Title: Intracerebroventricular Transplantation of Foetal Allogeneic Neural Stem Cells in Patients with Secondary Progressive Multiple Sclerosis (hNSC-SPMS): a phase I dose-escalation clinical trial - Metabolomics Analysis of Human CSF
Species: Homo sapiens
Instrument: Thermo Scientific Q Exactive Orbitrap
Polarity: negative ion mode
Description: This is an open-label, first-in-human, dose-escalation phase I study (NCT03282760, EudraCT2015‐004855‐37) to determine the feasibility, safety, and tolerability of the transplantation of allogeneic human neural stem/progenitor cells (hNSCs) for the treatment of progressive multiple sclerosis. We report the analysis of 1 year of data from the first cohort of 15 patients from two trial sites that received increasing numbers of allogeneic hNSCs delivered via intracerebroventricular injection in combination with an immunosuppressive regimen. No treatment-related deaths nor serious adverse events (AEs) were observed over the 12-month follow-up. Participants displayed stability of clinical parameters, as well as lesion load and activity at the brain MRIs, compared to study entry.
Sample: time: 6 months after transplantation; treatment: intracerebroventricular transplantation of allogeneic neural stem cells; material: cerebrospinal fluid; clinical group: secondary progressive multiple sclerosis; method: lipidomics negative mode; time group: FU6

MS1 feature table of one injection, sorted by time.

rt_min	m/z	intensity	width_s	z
2.88	270.2521	9.0e4	3	-
2.88	264.9831	7.1e4	7	-
2.89	657.0673	9.1e4	6	-
2.89	355.0341	8.7e4	7	-
2.90	656.0682	1.2e5	9	-
2.90	316.0574	1.1e5	8	-
2.90	208.9759	7.5e4	9	-
2.92	530.1369	1.3e5	10	-
2.92	168.0400	8.8e4	8	-
2.95	655.0666	1.2e5	11	-
2.95	222.6825	1.1e5	4	-
2.95	149.1985	8.5e4	18	-
2.95	311.1692	6.6e4	3	-
2.95	164.8183	6.5e4	11	-
2.96	824.1149	8.5e4	9	-
2.96	152.0049	6.9e4	7	-
2.96	227.0287	5.2e4	11	-
2.96	148.0758	5.1e4	46	-
2.97	613.0756	1.0e5	4	-
2.97	153.1023	5.3e4	4	-
2.97	438.8297	4.6e4	15	-
2.98	351.2517	1.3e5	4	-
2.98	734.0647	1.1e5	10	1
2.98	425.2765	8.2e4	4	-
2.98	390.3129	7.5e4	15	-
2.98	341.2231	6.4e4	5	-
2.98	885.1148	5.3e4	11	-
2.98	376.0424	4.5e4	4	-
2.99	395.2746	1.0e5	2	-
2.99	677.0967	7.2e4	11	-
3.01	641.0150	6.7e4	7	-
3.01	297.2438	3.9e4	6	-
3.02	519.8330	1.3e5	5	-
3.02	585.0991	1.2e5	5	-
3.02	274.9720	1.1e5	10	-
3.02	389.0585	1.1e5	7	-
3.02	415.0926	1.0e5	10	-
3.02	305.9636	1.0e5	5	-
3.02	1147.2789	1.0e5	6	-
3.02	453.0373	9.6e4	7	-
3.02	232.9243	8.6e4	14	-
3.02	571.1117	7.2e4	7	-
3.02	771.1157	6.9e4	9	-
3.02	860.0920	6.4e4	5	-
3.02	163.0607	5.2e4	11	-
3.02	149.1988	5.0e4	9	-
3.02	433.0121	4.7e4	7	-
3.05	1356.2798	1.2e5	5	-
3.05	761.5824	1.1e5	4	-
3.05	1208.2490	1.1e5	5	1
3.05	831.0836	1.1e5	7	1
3.05	590.0709	9.2e4	6	1
3.05	1355.2791	8.9e4	6	-
3.05	479.0724	8.0e4	7	-
3.05	210.0661	7.5e4	22	-
3.05	193.0351	6.3e4	10	-
3.05	152.0049	6.3e4	4	-
3.05	414.9972	5.9e4	7	-
3.05	568.0887	5.5e4	5	-
3.05	732.1204	4.2e4	8	-
3.05	615.1606	4.0e4	8	-
3.05	207.0873	3.9e4	12	-
3.05	834.0829	3.3e4	5	-
3.06	1297.3084	8.5e4	3	-
3.06	757.1315	8.4e4	7	-
3.06	563.1303	8.1e4	10	1
3.06	492.9953	7.8e4	5	-
3.06	753.1026	4.4e4	6	-
3.08	359.0118	4.3e4	3	-
3.09	222.6785	1.2e5	10	-
3.09	969.2256	7.9e4	7	-
3.09	941.2057	6.6e4	5	-
3.09	944.1988	4.9e4	6	-
3.10	840.5758	5.8e4	4	-
3.10	195.1135	3.8e4	80	-
3.10	190.0980	3.2e4	37	-
3.11	816.5773	7.7e4	4	1
3.11	411.3484	6.2e4	8	-
3.11	255.1352	3.0e4	44	-
3.12	715.1256	8.5e4	5	1
3.12	825.1465	7.2e4	8	-
3.13	387.0615	5.9e4	11	-
3.13	723.1256	5.4e4	3	-
3.13	750.1382	5.2e4	10	-
3.13	819.1363	4.0e4	5	-
3.13	899.1885	4.0e4	10	-
3.13	869.1652	1.2e5	4	1
3.13	327.0944	8.0e4	5	-
3.13	841.5799	4.1e4	6	-
3.13	729.0868	3.5e4	6	-
3.14	625.1488	1.2e5	4	1
3.14	817.2125	9.7e4	3	1
3.14	656.0895	7.1e4	13	-
3.14	463.0597	4.6e4	5	-
3.14	223.1205	3.5e4	5	-
3.14	221.1293	3.3e4	34	-
3.14	236.1403	2.6e4	36	-
3.14	179.0818	2.6e4	7	-
3.15	953.1248	9.8e4	14	-
3.15	817.1774	8.4e4	4	1
3.15	445.3536	7.4e4	4	-
3.15	915.6002	7.3e4	5	1
3.15	727.1093	7.2e4	27	1
3.15	242.0609	6.0e4	5	-
3.15	841.2231	4.1e4	3	-
3.15	335.5741	2.8e4	8	-
3.15	449.0981	2.2e4	7	-
3.15	228.1239	2.1e4	4	-
3.16	669.1748	9.3e4	7	1
3.16	657.1592	6.4e4	5	-
3.16	970.2107	5.9e4	3	-
3.16	802.1246	3.4e4	4	-
3.16	646.1316	2.0e4	5	-
3.17	1025.2539	9.3e4	4	1
3.17	1043.2440	6.4e4	5	-
3.17	971.2054	5.8e4	3	1
3.17	1045.2406	4.2e4	3	-
3.17	839.1829	3.8e4	3	-
3.17	835.1333	3.5e4	11	-
3.17	789.6137	3.4e4	2	-
3.17	1016.2251	3.2e4	6	-
3.17	206.9965	2.7e4	2	-
3.17	609.1541	2.4e4	3	-
3.17	935.1152	1.8e4	4	-
3.17	761.1499	8.9e4	3	1
3.17	826.1456	5.0e4	6	-
3.17	1015.2250	3.1e4	7	-
3.18	824.1486	7.0e4	3	-
3.18	801.1247	5.5e4	8	-
3.18	431.1238	3.8e4	10	-
3.18	945.1845	2.7e4	2	-
3.18	1018.2212	2.7e4	4	-
3.18	863.0800	2.2e4	4	-
3.19	425.3639	6.8e4	12	-
3.19	886.1123	3.7e4	8	-
3.19	954.1248	7.2e4	16	1
3.20	639.1286	6.3e4	4	1
3.21	817.1571	3.8e4	11	-
3.21	869.6116	2.9e4	7	-
3.21	985.2070	2.7e4	5	-
3.22	857.0944	1.2e5	7	1
3.22	876.1469	7.6e4	19	-
3.22	669.1422	5.9e4	4	-
3.22	793.1381	4.8e4	3	-
3.22	325.3114	4.0e4	8	-
3.22	885.5499	3.8e4	3	-
3.22	733.5508	2.1e4	2	-
3.22	609.1175	2.0e4	3	-
3.22	648.1102	1.9e4	3	-
3.22	792.5758	1.9e4	3	-
3.22	827.1738	7.0e4	7	1
3.22	884.1136	5.0e4	19	-
3.22	202.0290	3.3e4	8	-
3.22	825.1126	3.1e4	9	-
3.22	836.1327	2.5e4	8	1
3.23	809.1348	7.4e4	8	1
3.23	711.4491	6.2e4	4	1
3.23	759.5658	2.9e4	3	-
3.23	317.0725	2.6e4	3	-
3.23	180.0553	1.9e4	2	-
3.24	891.2330	4.6e4	4	1
3.24	439.3792	4.2e4	8	-
3.24	1099.2734	3.0e4	5	-
3.24	657.0878	2.6e4	9	-
3.25	875.1456	1.1e5	18	-
3.25	713.0525	1.1e5	11	1
3.25	579.1617	4.1e4	5	-
3.25	1100.2733	3.4e4	5	-
3.25	716.0516	3.4e4	9	-
3.25	960.1506	3.1e4	9	-
3.25	983.2068	2.9e4	11	-
3.25	979.1888	2.7e4	3	-
3.25	401.1130	2.5e4	7	-
3.25	1116.2633	2.3e4	3	1
3.25	1102.2710	2.0e4	3	-
3.26	931.1324	9.4e4	11	1
3.26	929.1332	8.3e4	9	1
3.26	977.1898	2.6e4	5	-
3.26	940.1631	2.1e4	3	-
3.26	941.1615	2.1e4	4	-
3.27	984.2090	2.4e4	6	-
3.28	959.1519	5.7e4	7	-
3.28	1118.2603	2.5e4	5	-
3.28	479.3743	2.2e4	3	-
3.29	269.1511	6.1e4	45	-
3.29	829.1726	3.7e4	7	-
3.29	614.1317	2.9e4	3	-
3.29	419.0511	2.3e4	9	-
3.29	208.1087	1.9e4	6	-
3.30	339.3269	9.4e4	4	1
3.30	154.0864	7.9e4	82	-
3.30	157.0610	3.2e4	37	-
3.30	286.1665	3.0e4	37	-
3.30	139.0866	2.8e4	32	-
3.30	392.0744	2.0e4	4	-
3.30	177.1025	1.8e4	6	-
3.30	297.1534	1.7e4	3	-
3.30	171.1132	3.0e4	72	-
3.30	1043.1747	2.9e4	12	-
3.30	237.0288	2.4e4	25	-
